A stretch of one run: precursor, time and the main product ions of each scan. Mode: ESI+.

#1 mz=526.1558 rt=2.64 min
strong (>30%): 106.065 174.056 175.084 259.073 264.094 307.109 324.138 325.136 482.176
medium (5-30%): 151.085 209.087 247.018 250.088 279.113 333.093 350.116 446.254 524.280

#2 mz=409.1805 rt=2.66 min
strong (>30%): 407.188 409.182
medium (5-30%): 349.183
weak (<5%): 84.081 173.054 174.060 205.090 251.079 324.133

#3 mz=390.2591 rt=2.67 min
strong (>30%): 89.059 133.085 371.227
medium (5-30%): 177.111 221.137 372.231 373.233 388.253
weak (<5%): 283.174

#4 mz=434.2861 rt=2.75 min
strong (>30%): 89.059 133.085 415.253 432.280
medium (5-30%): 177.111 221.137 416.256 417.261

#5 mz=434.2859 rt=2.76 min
strong (>30%): 133.085 415.253 432.279
medium (5-30%): 89.059 177.111 221.137 416.257
weak (<5%): 417.259

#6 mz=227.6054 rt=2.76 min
strong (>30%): 145.016 161.065 189.040 205.089 207.053
medium (5-30%): 89.058 119.005 126.039 135.047 139.051 142.998 163.028 174.067 181.122 183.075 205.037 208.106 225.057

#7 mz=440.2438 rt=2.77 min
strong (>30%): 437.235 438.238

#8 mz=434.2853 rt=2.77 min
strong (>30%): 133.085 415.253 432.280
medium (5-30%): 89.059 177.111 221.137 416.256 417.259

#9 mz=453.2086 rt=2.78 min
strong (>30%): 451.214
medium (5-30%): 393.210 453.211

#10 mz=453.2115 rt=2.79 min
strong (>30%): 451.215
medium (5-30%): 393.208 453.213

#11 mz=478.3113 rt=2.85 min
strong (>30%): 133.085 459.280 476.306
medium (5-30%): 89.058 177.111 221.137 460.283
weak (<5%): 265.164 461.286

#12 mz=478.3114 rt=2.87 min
strong (>30%): 89.059 133.085 459.279 476.306
medium (5-30%): 177.111 221.137 460.283 461.286
weak (<5%): 265.164

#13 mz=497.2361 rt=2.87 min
strong (>30%): 495.240
medium (5-30%): 437.236 497.237

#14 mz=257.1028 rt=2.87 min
strong (>30%): 138.031 161.065 183.077 201.014 205.091 227.100 235.086 257.105
medium (5-30%): 145.017 152.056 168.051 180.065 182.055 204.066 205.015 206.017 240.089 249.037

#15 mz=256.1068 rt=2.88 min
strong (>30%): 256.106
medium (5-30%): 122.061 138.031 147.038 168.055 175.072 181.088 183.077 205.876 206.100 208.062 225.089 227.103 229.065 233.075 235.103 239.150 249.044

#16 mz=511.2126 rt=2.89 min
strong (>30%): 509.218 511.211
medium (5-30%): 106.064 393.210 451.210
weak (<5%): 276.137 324.139

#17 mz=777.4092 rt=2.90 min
strong (>30%): 777.409
medium (5-30%): 165.063 401.138
weak (<5%): 133.086 137.055 259.069 311.081 362.162 402.139 417.140 421.029 574.210 589.250 612.213 682.378 689.391 756.433 773.442

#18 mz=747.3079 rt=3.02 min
strong (>30%): 165.062 243.073 385.147
medium (5-30%): 143.081 166.065 386.152 747.306
weak (<5%): 244.077

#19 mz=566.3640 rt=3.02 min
strong (>30%): 89.059 133.085 547.332 564.359
medium (5-30%): 177.111 548.336 566.365
weak (<5%): 221.137 549.337

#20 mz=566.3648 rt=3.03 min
strong (>30%): 547.332 564.359
medium (5-30%): 89.059 133.085 177.111 548.336 566.365
weak (<5%): 221.137

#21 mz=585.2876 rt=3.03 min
strong (>30%): 583.293 585.290
weak (<5%): 165.061 525.283

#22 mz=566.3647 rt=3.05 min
strong (>30%): 89.059 133.085 547.332 564.359
medium (5-30%): 177.111 548.335 566.366
weak (<5%): 221.137

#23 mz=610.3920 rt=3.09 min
strong (>30%): 89.058 133.085 591.359 608.386
medium (5-30%): 177.111 592.363 610.393

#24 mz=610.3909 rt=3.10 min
strong (>30%): 591.359 608.386
medium (5-30%): 89.059 133.085 177.111 592.362 610.391

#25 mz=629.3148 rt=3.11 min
strong (>30%): 629.315
medium (5-30%): 627.324
weak (<5%): 89.060 133.086 134.087 137.060 165.076 177.111 287.150 305.171 315.657 336.158 349.192 424.117 436.268 569.272 570.307 626.308

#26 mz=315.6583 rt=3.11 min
strong (>30%): 293.144 315.657
medium (5-30%): 89.058 144.073 145.019 174.071 188.101 189.042 196.084 207.054 218.100 233.066 240.112 251.078 277.093
weak (<5%): 161.065 303.114 307.178

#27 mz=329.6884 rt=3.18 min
strong (>30%): 89.059 133.085 144.076 166.089 177.111 188.103
medium (5-30%): 122.062 175.100 210.117 221.135 283.174
weak (<5%): 87.043 211.123 287.166

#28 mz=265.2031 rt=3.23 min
strong (>30%): 244.181 265.204
medium (5-30%): 207.162 235.176
weak (<5%): 88.074 112.114 161.129 198.155 205.163 206.171 215.176 256.199

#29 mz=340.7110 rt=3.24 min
strong (>30%): 89.059 133.084 177.110
medium (5-30%): 80.054 87.042 90.063 102.067 124.079 134.088 146.093 155.098 199.124 221.136
weak (<5%): 111.072

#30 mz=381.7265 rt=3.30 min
strong (>30%): 89.059 133.085 166.089 188.102 373.214
medium (5-30%): 144.077 155.099 177.111 199.121 210.116 221.136 232.127 254.144 362.223 362.722 373.712
weak (<5%): 134.088 178.111

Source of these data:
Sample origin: Homo sapiens
MS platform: maXis
Study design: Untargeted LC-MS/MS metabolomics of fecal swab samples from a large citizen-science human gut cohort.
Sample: clinical group: unhealthy (not otherwise specified); extract: 90% ethanol, resuspended in 50% methanol; material: feces
Title: AmericanGut3K dataset
MassIVE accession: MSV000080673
